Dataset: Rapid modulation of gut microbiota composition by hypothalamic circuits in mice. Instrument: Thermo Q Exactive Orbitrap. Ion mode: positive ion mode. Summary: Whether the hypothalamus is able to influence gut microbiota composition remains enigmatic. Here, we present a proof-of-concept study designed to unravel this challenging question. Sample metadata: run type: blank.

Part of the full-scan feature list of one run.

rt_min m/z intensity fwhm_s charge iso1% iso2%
28.69 81.0251 6.6e4 129 - - -
28.69 95.0354 2.5e4 206 - - -
28.69 123.0789 2.0e4 23 - - -
28.69 195.0052 1.9e4 23 - - -
28.69 149.0821 1.7e4 19 - - -
28.69 316.9020 1.6e4 42 - - -
28.69 162.9068 1.6e4 68 - - -
28.69 232.8809 1.5e4 100 - - -
28.69 234.9469 1.4e4 29 - - -
28.69 297.9169 1.1e4 35 - - -
28.74 82.0526 8.2e4 32 - - -
28.74 144.1131 1.6e4 23 - - -
28.74 212.9641 1.6e4 16 - - -
28.74 97.0671 1.5e4 13 - - -
28.74 202.1226 1.4e4 152 - - -
28.80 200.9721 1.6e4 84 - - -
28.80 347.9052 1.4e4 90 - - -
28.80 71.0604 1.3e4 55 - - -
28.80 215.8912 1.1e4 19 - - -
28.85 81.0648 5.8e4 74 - - -
28.85 320.8838 3.3e4 97 - - -
28.85 64.0180 1.9e4 45 - - -
28.85 128.9506 1.6e4 119 - - -
28.85 79.0214 1.6e4 26 - - -
28.85 141.9538 1.4e4 187 - - -
28.85 203.9334 1.3e4 26 - - -
28.90 83.0804 1.6e5 29 - - -
28.90 318.8861 8.2e4 145 - - -
28.90 215.9838 3.0e4 32 - - -
28.90 178.9905 1.7e4 87 - - -
28.90 140.9956 1.4e4 26 - - -
28.90 111.9881 1.3e4 23 - - -
28.90 229.9544 1.1e4 16 - - -
28.96 310.8543 4.1e4 100 - - -
28.96 195.0090 2.7e4 84 - - -
28.96 238.9707 1.8e4 77 - - -
28.96 167.0815 1.5e4 45 - - -
28.96 223.0145 1.3e4 84 - - -
28.96 150.1026 1.2e4 58 - - -
29.01 215.9792 2.0e5 194 - - -
29.01 197.9798 6.0e4 161 - - -
29.01 239.0062 3.8e4 152 - - -
29.01 137.9872 2.9e4 77 - - -
29.01 232.9885 2.8e4 161 - - -
29.01 254.9785 1.7e4 81 - - -
29.01 150.0912 1.4e4 42 - - -
29.07 325.8474 1.7e4 87 - - -
29.07 329.9178 9.1e3 51 - - -
29.12 141.9581 1.3e5 109 - - -
29.12 133.9262 1.9e4 87 - - -
29.12 210.1334 1.8e4 84 - - -
29.12 152.1069 1.7e4 61 - - -
29.12 205.9686 1.6e4 52 - - -
29.12 151.0865 1.2e4 74 - - -
29.17 66.0340 2.2e5 39 - - -
29.17 96.0573 7.1e4 48 - - -
29.17 308.8574 6.4e4 145 - - -
29.17 337.8736 2.4e4 61 - - -
29.17 138.0549 1.6e4 87 - - -
29.17 134.9664 1.5e4 39 - - -
29.17 199.9877 1.2e4 51 - - -
29.23 79.9898 3.2e5 58 - - -
29.23 224.0115 3.1e5 303 1 12 -
29.23 138.9953 1.7e5 365 - - -
29.23 335.8762 6.5e4 132 - - -
29.23 170.9609 4.3e4 155 - - -
29.23 169.9772 3.6e4 222 - - -
29.23 287.8882 2.9e4 122 - - -
29.23 291.9984 2.2e4 52 - - -
29.23 173.9564 2.1e4 81 - - -
29.23 144.1746 1.7e4 23 - - -
29.23 184.9895 1.7e4 35 - - -
29.23 182.0221 1.6e4 132 - - -
29.23 225.9910 1.5e4 122 - - -
29.23 81.0525 1.3e4 23 - - -
29.23 123.0997 1.2e4 32 - - -
29.28 83.0806 2.0e5 26 - - -
29.28 158.9481 4.9e4 77 - - -
29.28 173.9597 2.8e4 113 - - -
29.28 83.0444 2.8e4 119 - - -
29.28 341.8525 2.6e4 52 - - -
29.28 130.9663 1.8e4 103 - - -
29.28 80.0450 1.4e4 71 - - -
29.28 137.9983 1.3e4 65 - - -
29.33 345.8478 1.8e4 26 - - -
29.33 336.3101 1.7e4 68 - - -
29.39 83.0396 1.5e5 13 - - -
29.39 96.0573 6.2e4 19 - - -
29.39 125.0821 2.8e4 90 - - -
29.39 130.1226 1.3e4 29 - - -
29.44 84.0610 2.4e4 48 - - -
29.49 95.0642 5.6e4 49 - - -
29.49 252.9782 3.5e4 123 - - -
29.49 92.0023 1.8e4 55 - - -
29.55 66.0340 1.9e5 91 - - -
29.55 141.9581 1.4e5 62 - - -
29.55 211.9517 1.0e5 129 - - -
29.55 81.0253 5.7e4 110 - - -
29.55 212.9858 3.5e4 87 - - -
29.55 213.9487 3.5e4 77 - - -
